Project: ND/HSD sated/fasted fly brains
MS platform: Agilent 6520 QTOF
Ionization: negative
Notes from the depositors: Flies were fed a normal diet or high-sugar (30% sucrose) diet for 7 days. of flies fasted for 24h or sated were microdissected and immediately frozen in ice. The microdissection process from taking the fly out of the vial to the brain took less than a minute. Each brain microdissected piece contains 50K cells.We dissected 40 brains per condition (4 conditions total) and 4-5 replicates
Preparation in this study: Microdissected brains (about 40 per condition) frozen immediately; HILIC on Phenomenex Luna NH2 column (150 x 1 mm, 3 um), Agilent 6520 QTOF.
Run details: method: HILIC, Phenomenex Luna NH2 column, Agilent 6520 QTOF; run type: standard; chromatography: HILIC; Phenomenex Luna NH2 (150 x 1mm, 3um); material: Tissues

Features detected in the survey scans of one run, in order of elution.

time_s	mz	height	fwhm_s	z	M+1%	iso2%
1891	177.041	1.2e3	28	-	-	-
1891	259.920	1.2e3	75	-	-	-
1891	413.873	9.5e2	15	-	-	-
1891	94.984	5.9e2	11	-	-	-
1891	706.993	5.6e2	34	-	-	-
1892	150.938	1.1e3	7	-	-	-
1892	580.811	8.7e2	27	-	-	-
1892	209.934	6.2e2	46	-	-	-
1892	174.057	5.8e2	15	-	-	-
1892	137.939	5.8e2	5	-	-	-
1892	351.104	5.3e2	17	-	-	-
1893	176.929	9.0e2	16	-	-	-
1893	209.064	7.3e2	7	-	-	-
1893	366.887	6.2e2	10	-	-	-
1894	358.882	7.6e2	13	-	-	-
1894	353.858	5.9e2	39	-	-	-
1894	345.011	5.3e2	9	-	-	-
1895	192.071	5.8e2	15	-	-	-
1896	983.995	1.2e3	81	-	-	-
1896	168.961	6.3e2	14	-	-	-
1896	560.799	5.3e2	11	-	-	-
1897	247.046	1.0e3	19	-	-	-
1897	417.073	7.3e2	18	-	-	-
1898	141.016	6.7e2	30	-	-	-
1899	275.106	8.4e2	18	-	-	-
1899	354.855	8.2e2	103	-	-	-
1899	330.979	5.7e2	21	-	-	-
1900	235.181	1.0e3	78	-	-	-
1900	138.937	8.6e2	92	-	-	-
1900	272.878	7.5e2	8	-	-	-
1900	537.807	5.5e2	11	-	-	-
1901	519.848	1.1e3	43	-	-	-
1902	311.904	9.5e2	15	-	-	-
1902	116.999	5.7e2	38	-	-	-
1903	233.043	1.0e3	6	-	-	-
1903	580.817	7.2e2	18	-	-	-
1904	193.054	1.3e3	26	-	-	-
1904	247.050	9.8e2	27	-	-	-
1904	399.861	9.0e2	59	-	-	-
1905	212.914	9.5e2	32	-	-	-
1905	441.876	8.2e2	12	-	-	-
1905	330.917	7.6e2	9	-	-	-
1905	807.992	5.6e2	145	-	-	-
1906	115.077	1.2e3	77	-	-	-
1906	374.853	8.0e2	18	-	-	-
1906	272.883	5.5e2	9	-	-	-
1907	265.148	1.2e3	67	-	-	-
1907	152.932	8.8e2	24	-	-	-
1908	233.047	9.3e2	7	-	-	-
1908	657.787	5.8e2	16	-	-	-
1909	198.953	5.6e2	12	-	-	-
1909	560.806	5.4e2	61	-	-	-
1910	413.875	9.9e2	11	-	-	-
1910	371.872	5.3e2	19	-	-	-
1911	150.938	9.9e2	8	-	-	-
1911	519.848	9.5e2	20	-	-	-
1911	314.900	8.9e2	35	-	-	-
1911	199.169	8.7e2	33	-	-	-
1911	435.087	6.8e2	9	-	-	-
1912	379.906	5.5e2	19	-	-	-
1914	176.930	8.7e2	20	-	-	-
1914	490.798	7.4e2	87	-	-	-
1915	356.995	1.2e3	82	-	-	-
1915	212.075	6.3e2	102	-	-	-
1916	318.888	1.2e3	24	-	-	-
1916	448.988	7.4e2	15	-	-	-
1916	293.177	6.4e2	31	-	-	-
1916	165.019	6.2e2	24	-	-	-
1916	459.827	5.5e2	8	-	-	-
1917	272.880	7.4e2	9	-	-	-
1917	209.934	7.2e2	56	-	-	-
1917	287.911	7.0e2	20	-	-	-
1917	313.908	6.4e2	69	-	-	-
1917	1042.040	6.2e2	56	-	-	-
1919	516.797	6.1e2	10	-	-	-
1920	177.039	1.0e3	14	-	-	-
1920	168.964	6.6e2	8	-	-	-
1920	276.930	5.2e2	9	-	-	-
1921	247.054	1.1e3	12	-	-	-
1921	374.851	6.3e2	5	-	-	-
1921	312.983	5.8e2	10	-	-	-
1923	233.049	1.0e3	10	-	-	-
1923	260.921	8.3e2	7	-	-	-
1923	640.778	5.3e2	14	-	-	-
1924	374.856	8.2e2	16	-	-	-
1924	260.918	7.1e2	27	-	-	-
1925	416.875	7.1e2	6	-	-	-
1926	517.851	1.1e3	70	-	-	-
1926	477.838	9.4e2	84	-	-	-
1926	434.971	8.6e2	112	-	-	-
1926	129.092	7.4e2	17	-	-	-
1926	173.078	7.1e2	33	-	-	-
1926	174.056	6.5e2	9	-	-	-
1926	356.847	5.3e2	44	-	-	-
1927	209.066	8.8e2	45	-	-	-
1927	212.915	6.8e2	14	-	-	-
1928	638.777	8.3e2	21	-	-	-
1928	311.906	7.6e2	66	-	-	-
1928	442.868	5.6e2	46	-	-	-
1929	247.050	1.0e3	9	-	-	-
1929	275.106	6.4e2	16	-	-	-
1930	358.879	8.1e2	43	-	-	-
1930	314.896	7.0e2	17	-	-	-
1930	416.867	6.6e2	8	-	-	-
1930	94.980	5.6e2	73	-	-	-
1931	257.924	1.3e3	196	-	-	-
1931	364.889	7.9e2	125	-	-	-
1931	199.170	7.5e2	36	-	-	-
1932	1030.013	9.6e2	88	-	-	-
1932	520.846	8.1e2	49	-	-	-
1933	253.020	1.1e3	30	-	-	-
1933	656.789	8.6e2	58	-	-	-
1933	682.786	5.7e2	34	-	-	-
1933	553.819	5.5e2	12	-	-	-
1933	198.954	5.3e2	7	-	-	-
1934	150.936	1.3e3	55	-	-	-
1934	579.817	9.7e2	16	-	-	-
1934	152.931	8.6e2	26	-	-	-
1934	212.918	7.0e2	8	-	-	-
1935	413.826	6.4e2	14	-	-	-
1936	276.882	5.4e2	4	-	-	-
1937	1015.984	9.2e2	68	-	-	-
1937	165.022	6.7e2	31	-	-	-
1937	135.969	5.8e2	35	-	-	-
1938	417.072	7.0e2	29	-	-	-
1938	434.100	5.2e2	34	-	-	-
1939	318.887	1.3e3	49	-	-	-
1939	233.045	1.2e3	180	-	-	-
1939	294.890	1.1e3	51	-	-	-
1939	519.846	8.5e2	26	-	-	-
1939	205.157	6.9e2	8	-	-	-
1939	448.986	6.5e2	13	-	-	-
1939	339.896	6.3e2	24	-	-	-
1940	120.038	1.0e3	100	-	-	-
1940	416.872	9.4e2	41	-	-	-
1940	330.914	9.2e2	33	-	-	-
1940	168.962	6.3e2	22	-	-	-
1940	141.016	5.9e2	31	-	-	-
1941	177.042	1.1e3	18	-	-	-
1941	330.985	6.1e2	19	-	-	-
1941	165.019	5.9e2	8	-	-	-
1942	268.154	6.3e2	7	-	-	-
1942	137.938	5.7e2	10	-	-	-
1942	272.882	5.2e2	7	-	-	-
1942	254.905	5.2e2	5	-	-	-
1943	958.973	9.0e2	154	-	-	-
1943	311.903	8.0e2	9	-	-	-
1943	537.805	5.8e2	47	-	-	-
1943	275.111	5.4e2	13	-	-	-
1944	253.017	9.3e2	15	-	-	-
1944	417.077	6.4e2	13	-	-	-
1944	353.853	5.9e2	7	-	-	-
1944	312.984	5.3e2	8	-	-	-
1945	364.892	6.8e2	6	-	-	-
1946	227.199	8.8e2	12	-	-	-
1948	253.022	9.1e2	24	-	-	-
1948	263.038	5.3e2	18	-	-	-
1949	114.926	8.2e2	33	-	-	-
1950	580.813	7.6e2	7	-	-	-
1951	413.875	6.8e2	11	-	-	-
1951	374.850	6.0e2	29	-	-	-
1951	141.013	5.5e2	6	-	-	-
1953	533.810	1.0e3	24	-	-	-
1953	579.815	8.7e2	32	-	-	-
1953	330.916	6.6e2	19	-	-	-
1953	520.851	6.0e2	13	-	-	-
1954	358.882	1.0e3	13	-	-	-
1954	173.077	6.2e2	82	-	-	-
1954	656.787	6.1e2	9	-	-	-
1954	339.899	5.8e2	6	-	-	-
1955	205.159	7.3e2	101	-	-	-
1956	174.059	6.0e2	11	-	-	-
1957	535.810	1.3e3	23	-	-	-
1957	235.181	1.1e3	51	-	-	-
1957	287.911	8.9e2	34	-	-	-
1957	227.203	8.6e2	12	-	-	-
1957	116.999	6.2e2	23	-	-	-
1958	193.054	1.1e3	68	-	-	-
1958	519.849	8.7e2	88	-	-	-
1958	656.793	8.4e2	20	1	47	47
1959	152.932	7.0e2	29	-	-	-
1959	198.955	5.9e2	21	-	-	-
1960	580.815	7.6e2	21	-	-	-
1960	195.033	6.6e2	25	-	-	-
1961	434.973	6.8e2	26	-	-	-
1963	214.910	9.8e2	7	-	-	-
1963	314.901	8.2e2	14	-	-	-
1963	374.854	6.1e2	69	-	-	-
1964	490.802	6.1e2	28	-	-	-
1966	174.056	5.3e2	8	-	-	-
1967	254.907	6.5e2	14	-	-	-
1968	535.808	1.3e3	109	-	-	-
1968	177.041	1.1e3	25	-	-	-
1968	455.832	8.8e2	8	-	-	-
1968	272.880	7.6e2	40	-	-	-
1968	260.917	6.7e2	16	-	-	-
1968	417.077	6.5e2	16	-	-	-
1969	434.098	5.4e2	16	-	-	-
1969	261.060	5.4e2	17	-	-	-
1970	247.048	1.1e3	45	-	-	-
